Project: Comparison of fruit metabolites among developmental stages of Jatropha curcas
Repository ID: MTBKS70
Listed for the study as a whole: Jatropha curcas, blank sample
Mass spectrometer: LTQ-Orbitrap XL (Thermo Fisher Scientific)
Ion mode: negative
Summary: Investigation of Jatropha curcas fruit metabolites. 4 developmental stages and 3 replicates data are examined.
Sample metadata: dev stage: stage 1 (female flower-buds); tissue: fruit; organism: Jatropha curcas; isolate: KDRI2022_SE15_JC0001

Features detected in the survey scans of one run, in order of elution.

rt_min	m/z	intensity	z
16.25	395.061	2.6e5	-
16.25	605.149	1.8e5	-
16.25	285.061	1.4e5	-
16.28	817.202	2.2e5	1
16.31	1027.248	3.0e5	1
16.31	593.197	2.5e5	-
16.31	770.170	1.8e5	1
16.34	739.186	7.2e5	1
16.34	757.150	4.2e5	2
16.34	521.150	1.5e5	-
16.37	843.181	4.2e5	1
16.37	811.071	2.1e5	1
16.39	331.066	1.0e6	1
16.39	519.053	5.1e5	1
16.39	832.186	3.4e5	1
16.39	472.157	3.3e5	1
16.39	897.207	3.0e5	1
16.39	663.131	2.8e5	1
16.39	885.243	2.1e5	1
16.39	703.046	1.8e5	1
16.39	967.160	1.6e5	1
16.39	546.072	1.6e5	1
16.39	976.264	1.5e5	-
16.42	371.097	1.2e6	1
16.42	605.120	1.1e6	2
16.42	1211.248	3.3e5	1
16.42	409.149	1.4e5	-
16.45	594.138	7.7e5	1
16.45	609.144	7.6e5	1
16.45	708.206	5.1e5	1
16.45	655.150	4.8e5	-
16.45	719.202	4.6e5	1
16.45	395.074	4.2e5	-
16.45	197.045	3.4e5	-
16.45	579.066	3.3e5	1
16.48	323.004	3.0e5	-
16.48	344.116	2.0e5	-
16.48	609.123	1.7e5	-
16.48	233.102	1.6e5	-
16.48	399.028	1.4e5	-
16.48	321.155	1.4e5	-
16.51	597.144	6.0e5	1
16.51	566.150	2.4e5	1
16.54	593.128	6.6e5	1
16.54	497.129	4.7e5	1
16.54	451.123	3.9e5	-
16.54	501.130	2.0e5	-
16.54	957.082	1.7e5	-
16.54	648.185	1.6e5	-
16.54	657.152	1.5e5	2
16.54	274.093	1.4e5	-
16.57	299.077	7.5e5	-
16.57	391.114	3.2e5	1
16.57	658.176	3.0e5	1
16.57	897.186	2.5e5	1
16.57	345.082	1.6e5	-
16.59	506.129	3.2e5	1
16.59	211.064	2.7e5	-
16.59	206.049	1.8e5	-
16.59	374.156	1.5e5	-
16.59	269.041	1.4e5	-
16.62	162.056	8.0e5	1
16.62	386.109	3.5e5	-
16.62	1036.371	3.3e5	1
16.62	435.080	2.2e5	-
16.62	244.082	1.9e5	-
16.65	242.022	3.7e5	1
16.65	411.126	1.8e5	-
16.68	983.062	8.9e5	1
16.68	623.172	2.4e5	-
16.68	179.035	1.7e5	-
16.68	401.043	1.6e5	2
16.68	413.165	1.6e5	-
16.71	732.061	1.7e5	2
16.74	899.223	7.1e5	1
16.74	266.066	6.0e5	-
16.74	396.129	1.6e5	-
16.77	755.181	3.8e5	1
16.77	459.208	3.4e5	1
16.77	538.185	2.8e5	-
16.77	520.108	1.7e5	1
16.77	1448.787	1.4e5	-
16.77	187.061	1.4e5	-
16.80	911.165	2.2e5	1
16.83	227.056	1.3e6	1
16.83	272.077	8.9e5	1
16.83	125.024	5.9e5	-
16.83	570.067	4.9e5	-
16.83	801.067	3.1e5	1
16.83	447.024	1.6e5	-
16.86	593.128	1.1e6	1
16.86	576.164	4.2e5	1
16.86	228.087	4.0e5	1
16.86	639.118	3.9e5	1
16.86	399.028	2.0e5	2
16.89	741.186	7.2e5	1
16.89	609.123	6.8e5	1
16.89	569.074	2.1e5	-
16.89	811.340	1.5e5	-
16.91	329.087	4.7e5	-
16.91	739.186	4.0e5	1
16.91	759.197	3.2e5	1
16.91	831.088	1.9e5	1
16.91	494.159	1.4e5	-
16.94	800.065	1.2e6	-
16.94	627.155	5.6e5	1
16.94	375.092	2.2e5	-
16.94	405.176	2.1e5	-
16.94	373.113	2.0e5	-
16.94	528.164	1.4e5	-
16.97	625.103	1.2e6	1
16.97	725.191	1.1e6	1
16.97	463.087	2.8e5	1
16.97	721.088	2.7e5	2
16.97	609.144	2.2e5	-
16.97	815.057	2.0e5	1
16.97	357.118	1.8e5	-
16.97	519.053	1.7e5	-
17.00	881.191	8.7e5	1
17.00	323.134	2.8e5	-
17.00	409.150	1.5e5	-
17.03	489.197	4.4e5	-
17.03	341.087	2.5e5	-
17.03	605.121	1.4e5	2
17.06	214.072	1.4e5	-
17.08	671.093	1.0e6	1
17.08	800.233	9.9e5	1
17.08	287.056	5.8e5	1
17.08	1011.756	4.5e5	1
17.08	1463.386	4.3e5	1
17.08	1360.364	3.9e5	1
17.08	514.119	3.7e5	-
17.08	137.024	3.6e5	-
17.08	1047.231	3.1e5	1
17.08	1310.329	2.7e5	2
17.08	1237.319	2.1e5	2
17.08	541.119	1.9e5	-
17.08	1231.224	1.7e5	1
17.08	313.092	1.6e5	-
17.11	650.208	9.5e5	1
17.11	1195.297	8.2e5	1
17.11	1210.339	1.8e5	1
17.11	477.103	1.5e5	1
17.13	847.286	4.3e5	1
17.13	993.307	4.1e5	1
17.13	244.082	3.5e5	-
17.13	817.114	3.0e5	1
17.13	796.230	1.9e5	1
17.13	660.141	1.7e5	1
17.16	633.121	1.1e6	1
17.16	946.254	4.7e5	1
17.16	373.113	1.7e5	-
17.16	607.168	1.6e5	2
17.16	639.054	1.6e5	2
17.19	907.192	1.2e6	1
17.19	453.092	2.4e5	2
17.19	633.072	2.2e5	1
17.22	249.088	6.2e5	-
17.22	597.125	3.2e5	1
17.22	949.187	2.5e5	1
17.22	552.191	1.7e5	-
17.22	1033.408	1.6e5	1
17.22	293.114	1.5e5	-
17.24	299.077	7.6e5	1
17.24	1281.130	4.2e5	1
17.24	640.062	3.9e5	2
17.24	687.167	3.7e5	1
17.24	449.108	2.6e5	1
17.24	405.176	2.5e5	-
17.24	474.245	2.3e5	-
17.24	229.155	1.5e5	-
17.27	645.129	9.5e5	1
17.27	611.160	8.8e5	1
17.27	443.191	5.1e5	-
17.27	1081.228	4.3e5	1
17.30	703.046	7.9e5	1
17.30	1081.265	3.0e5	-
17.30	885.244	2.3e5	1
17.30	331.067	1.8e5	-
17.30	313.056	1.7e5	-
17.30	633.158	1.4e5	-
17.33	359.098	1.0e6	1
17.33	520.108	4.8e5	1
17.33	546.072	3.8e5	1
17.33	371.098	3.6e5	1
17.33	529.082	3.3e5	1
17.33	573.072	2.8e5	-
17.33	405.103	2.4e5	-
17.33	375.093	2.0e5	-
17.33	483.091	1.6e5	-
17.33	1225.272	1.4e5	1
17.35	741.187	1.1e6	1
17.35	769.146	2.7e5	-
17.38	627.567	8.3e5	2
17.38	285.061	7.3e5	1
17.38	597.181	3.8e5	1
17.38	586.051	3.1e5	2
17.38	1152.072	2.9e5	-
17.38	1061.219	1.9e5	1
17.38	656.057	1.8e5	-
17.38	813.172	1.8e5	1
17.38	541.054	1.6e5	-
17.41	378.076	4.5e5	1
17.41	1313.120	1.6e5	1
17.43	613.111	1.1e6	1
17.43	613.176	8.0e5	1
17.43	695.160	5.3e5	2
17.43	938.226	4.1e5	2
17.43	1299.818	4.0e5	1
17.43	1155.275	3.9e5	1
17.43	282.061	3.2e5	-
17.43	823.710	2.7e5	2
17.43	1345.322	2.2e5	1
17.43	425.087	2.0e5	-
17.43	863.203	1.6e5	-
17.43	759.139	1.6e5	2
17.43	615.156	1.4e5	-
17.46	907.229	1.2e6	1
17.46	209.045	1.1e6	1
17.46	926.243	6.5e5	1
17.46	678.196	4.8e5	1
17.46	667.143	4.5e5	2
17.46	797.103	4.3e5	1
17.46	239.056	3.7e5	-
17.46	365.064	2.3e5	-
17.46	549.056	1.5e5	1
17.49	1277.728	1.6e5	2
17.52	627.155	3.0e5	1
17.52	373.113	2.8e5	-
17.52	706.577	2.6e5	2
17.52	327.108	2.2e5	-
17.52	1053.286	2.0e5	1
17.52	1011.757	1.9e5	-
17.52	628.570	1.7e5	-
17.54	797.140	3.9e5	1
17.54	753.166	1.4e5	-
17.57	1072.301	1.1e6	1
17.57	759.168	7.8e5	1
17.57	415.137	6.3e5	1
17.57	943.161	6.0e5	1
17.57	643.151	5.8e5	1
17.57	621.072	5.7e5	1
17.57	728.269	5.5e5	1
17.57	599.129	4.6e5	1
17.57	1447.390	3.6e5	1
17.57	379.160	2.7e5	-
17.57	989.667	2.4e5	2
17.57	1103.359	2.2e5	1
17.57	341.087	1.9e5	-
17.57	611.161	1.5e5	-
17.60	1244.308	3.1e5	1
17.63	1047.333	6.3e5	1
17.63	881.192	3.6e5	1
17.63	1004.194	1.5e5	-
17.65	395.192	1.0e6	1
17.65	556.085	7.8e5	1
17.65	869.218	6.1e5	1
17.65	412.088	5.2e5	1
17.65	1041.225	4.9e5	1
17.65	703.302	4.3e5	1
17.65	1107.078	4.0e5	1
17.65	740.078	3.1e5	1
17.65	807.218	2.8e5	1
17.65	233.103	2.5e5	-
17.68	647.276	1.2e6	1
17.68	495.077	9.6e5	1
17.68	581.150	6.9e5	1
17.68	672.243	4.7e5	1
17.68	1145.115	4.1e5	1
17.68	1133.303	3.4e5	1
17.68	299.077	2.8e5	-
17.68	791.093	2.2e5	1
17.68	387.129	2.2e5	-
17.68	401.108	1.6e5	-
17.71	463.087	7.1e5	1
17.71	659.145	5.6e5	1
17.71	467.176	2.5e5	-
17.71	664.151	2.3e5	1
17.71	475.145	1.6e5	-
17.74	584.107	6.6e5	1
17.74	1153.260	4.6e5	1
17.74	587.139	1.7e5	-
17.74	523.202	1.6e5	-
17.77	576.126	6.2e5	2
17.77	654.041	5.0e5	2
17.77	492.144	3.0e5	1
17.77	318.109	1.8e5	-
17.77	789.245	1.7e5	-
17.80	417.103	4.1e5	1
17.80	501.079	3.8e5	1
17.80	511.108	2.6e5	1
17.80	685.072	2.5e5	-
17.80	1133.057	2.4e5	1
17.80	797.140	2.1e5	-
17.80	526.019	1.6e5	2
17.80	687.069	1.5e5	-
17.80	799.080	1.4e5	2
17.83	814.212	4.4e5	1
17.83	593.150	3.3e5	-
17.83	303.050	2.4e5	-
17.83	1115.045	1.8e5	1
17.83	463.181	1.7e5	-
17.86	575.030	7.0e5	2
17.86	566.025	6.0e5	2
17.86	649.155	4.6e5	2
17.86	557.020	4.5e5	1
17.86	803.093	2.2e5	1
17.86	633.072	1.8e5	1
17.86	672.158	1.6e5	-
17.86	557.521	1.5e5	2
17.88	431.118	3.0e5	-
17.88	656.056	1.7e5	-
17.88	535.025	1.7e5	2
17.88	325.096	1.5e5	-
17.88	538.185	1.4e5	-
17.91	706.577	9.2e5	2
17.91	743.202	2.4e5	1
17.91	557.140	2.2e5	1
17.91	405.103	1.7e5	-
17.91	389.144	1.4e5	-
17.91	709.571	1.4e5	-
17.94	611.160	1.1e6	1
17.94	347.007	2.6e5	-
17.94	375.092	2.5e5	-
17.94	329.087	2.4e5	1
17.94	1414.162	2.2e5	1
17.94	659.033	1.8e5	2
17.94	1319.073	1.6e5	1
17.97	814.239	1.2e6	1
17.97	556.085	8.2e5	1
17.97	642.232	6.9e5	1
17.97	587.254	6.4e5	-
17.97	869.217	5.3e5	1
17.97	1041.224	3.4e5	1
17.97	329.100	3.1e5	-
17.97	740.077	2.9e5	1
17.97	513.092	2.8e5	-
17.97	515.089	2.3e5	-
17.97	473.186	1.7e5	-
17.97	673.161	1.6e5	-
18.00	716.067	7.2e5	2
18.00	541.053	4.3e5	2
18.00	1083.114	4.0e5	1
18.00	1433.141	2.3e5	1
18.00	636.029	2.2e5	2
18.00	943.197	1.4e5	-
18.03	631.056	6.4e5	1
18.03	564.056	5.2e5	2
18.03	645.035	3.0e5	2
18.03	673.291	2.6e5	-
18.03	765.187	1.9e5	-
18.03	531.134	1.6e5	-
18.05	795.077	7.9e5	2
18.05	1135.073	5.6e5	1
18.05	401.108	4.8e5	-
18.05	1057.259	4.4e5	1
18.05	505.123	1.4e5	2
18.08	379.160	5.5e5	1
18.08	395.191	5.3e5	1
18.08	728.269	3.5e5	1
18.08	415.137	3.3e5	-
18.08	599.129	2.6e5	-
18.08	341.087	2.1e5	-
18.08	984.196	1.6e5	-
18.08	443.082	1.6e5	-
18.11	576.039	4.8e5	2
18.11	681.093	4.7e5	1
18.11	671.064	3.5e5	1
18.11	950.088	2.2e5	-
18.11	491.176	2.0e5	-
18.11	357.118	1.8e5	-
18.14	811.174	3.8e5	2
18.14	567.033	2.8e5	2
18.14	403.124	2.6e5	-
18.14	967.741	2.2e5	2
18.14	732.062	2.1e5	2
18.14	903.171	1.9e5	2
18.14	638.046	1.8e5	2
18.14	177.040	1.4e5	-
18.17	816.189	5.7e5	2
18.17	1084.265	5.6e5	2
18.17	601.118	4.0e5	1
18.17	421.171	3.7e5	-
18.17	1277.100	1.8e5	1
18.17	445.098	1.6e5	-
18.17	646.044	1.5e5	2
18.20	199.061	2.4e5	-
18.20	417.139	1.8e5	-
18.23	387.165	9.1e5	1
18.23	581.135	4.8e5	1
18.23	937.720	3.8e5	-
18.23	801.119	3.5e5	1
18.23	881.213	3.4e5	1
18.23	1154.087	3.3e5	-
18.23	1072.301	2.4e5	1
18.23	955.104	2.2e5	1
18.23	969.322	2.0e5	-
18.23	938.221	2.0e5	-
18.23	969.084	1.9e5	1
18.23	477.048	1.5e5	2
